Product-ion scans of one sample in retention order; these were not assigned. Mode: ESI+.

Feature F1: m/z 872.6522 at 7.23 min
<mzs>184.072 785.649 814.630 872.657</mzs>
<intensities>17 22 100 78</intensities>

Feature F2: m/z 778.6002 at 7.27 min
<mzs>361.272 387.289 392.292 418.306 510.296 637.554 760.564</mzs>
<intensities>20 100 46 17 8 44 5</intensities>

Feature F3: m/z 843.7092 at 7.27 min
<mzs>184.072 785.649</mzs>
<intensities>20 100</intensities>

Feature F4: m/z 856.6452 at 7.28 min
<mzs>184.073 798.632 856.640</mzs>
<intensities>12 34 100</intensities>

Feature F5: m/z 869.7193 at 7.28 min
<mzs>184.072 811.664 869.713</mzs>
<intensities>15 100 28</intensities>

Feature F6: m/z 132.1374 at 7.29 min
<mzs>58.070 72.085 86.098 114.130 115.137 132.140</mzs>
<intensities>11 4 90 5 4 100</intensities>

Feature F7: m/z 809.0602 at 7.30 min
<mzs>146.977 184.072 624.573 625.500 625.565 748.557 749.505 749.532 749.567 750.578 774.567 783.605 783.652 784.581 784.601 785.639 795.634 796.650</mzs>
<intensities>7 73 23 7 100 14 7 24 81 9 15 11 6 8 10 8 15 20</intensities>

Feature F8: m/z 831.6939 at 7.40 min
<mzs>184.073 773.650 831.692</mzs>
<intensities>26 71 100</intensities>

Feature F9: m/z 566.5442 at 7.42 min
<mzs>236.236 264.267 530.527 548.538 566.548</mzs>
<intensities>27 20 9 100 30</intensities>

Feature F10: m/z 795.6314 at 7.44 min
<mzs>612.565 736.556 795.627</mzs>
<intensities>10 21 100</intensities>

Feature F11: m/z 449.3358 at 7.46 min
<mzs>59.064 162.942 262.251 410.307 419.313 419.815 420.318 449.340</mzs>
<intensities>62 6 6 9 67 3 4 100</intensities>

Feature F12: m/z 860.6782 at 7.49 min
<mzs>184.073 773.624 801.667 802.636</mzs>
<intensities>14 5 10 100</intensities>

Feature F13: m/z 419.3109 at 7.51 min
<mzs>57.075 71.089 119.089 127.145 149.023 162.947 184.076 222.029 262.247 288.196 293.178 384.242 410.308 419.309</mzs>
<intensities>1 3 1 1 17 10 2 5 5 3 4 7 24 100</intensities>

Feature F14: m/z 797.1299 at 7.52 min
<mzs>132.136 133.142 184.074 591.550 591.577 737.540 738.526 738.550 738.561 738.573 793.680</mzs>
<intensities>9 13 14 6 16 100 11 4 16 7 12</intensities>

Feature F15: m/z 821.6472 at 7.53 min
<mzs>638.582 762.573 821.645</mzs>
<intensities>10 18 100</intensities>

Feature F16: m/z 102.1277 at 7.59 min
<mzs>58.068 60.049 60.084 72.084 74.100 102.129</mzs>
<intensities>16 68 14 3 9 100</intensities>

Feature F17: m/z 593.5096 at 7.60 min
<mzs>263.241 311.252 313.273 337.279 339.292 575.446 575.496 575.525 593.506</mzs>
<intensities>9 4 32 5 4 8 100 5 29</intensities>

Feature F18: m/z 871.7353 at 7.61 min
<mzs>184.073 813.681 871.735</mzs>
<intensities>15 100 18</intensities>

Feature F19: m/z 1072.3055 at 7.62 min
<mzs>281.051 295.111 297.075 341.027 355.070 371.099 429.084 445.110 445.126 489.070 503.107 577.122 1037.234 1037.269 1072.304</mzs>
<intensities>3 2 2 1 10 13 11 6 5 1 3 2 7 6 100</intensities>

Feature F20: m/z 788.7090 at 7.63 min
<mzs>125.000 184.073 185.076 770.659 786.139</mzs>
<intensities>4 100 37 15 6</intensities>

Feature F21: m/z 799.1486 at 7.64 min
<mzs>184.072 626.580 627.596 750.572 751.576 787.663 788.670 799.150</mzs>
<intensities>38 13 5 32 21 100 87 40</intensities>

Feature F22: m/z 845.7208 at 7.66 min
<mzs>184.073 787.665 845.717</mzs>
<intensities>16 100 19</intensities>

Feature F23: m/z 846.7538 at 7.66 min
<mzs>184.073 787.556 787.664 788.666</mzs>
<intensities>15 15 8 100</intensities>

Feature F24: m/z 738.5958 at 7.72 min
<mzs>161.132 287.269 317.211 335.219 369.349 580.544 703.558 738.599</mzs>
<intensities>4 6 12 16 100 6 10 73</intensities>

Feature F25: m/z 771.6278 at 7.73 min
<mzs>612.602 630.616 710.579 753.628 771.627</mzs>
<intensities>14 54 3 9 100</intensities>

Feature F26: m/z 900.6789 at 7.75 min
<mzs>184.073 813.680 841.591 842.665 900.676</mzs>
<intensities>10 34 4 11 100</intensities>

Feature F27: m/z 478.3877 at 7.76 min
<mzs>88.113 337.272 418.327 461.271 478.383</mzs>
<intensities>100 5 14 5 94</intensities>

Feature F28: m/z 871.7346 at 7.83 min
<mzs>184.073 813.681 871.733</mzs>
<intensities>13 100 30</intensities>

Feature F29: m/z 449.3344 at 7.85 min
<mzs>59.064 420.319 432.386 449.337</mzs>
<intensities>70 7 3 100</intensities>

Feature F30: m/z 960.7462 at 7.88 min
<mzs>184.072 618.613 636.614 900.648 902.694 925.714 942.716 960.735</mzs>
<intensities>3 10 3 14 47 2 13 100</intensities>

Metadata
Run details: run type: pooled QC
Title: Metabolomics Workbench ST000819 - GNPS - Looking for changes in lipid levels with knock out of ACADM (shACADM) (part II)
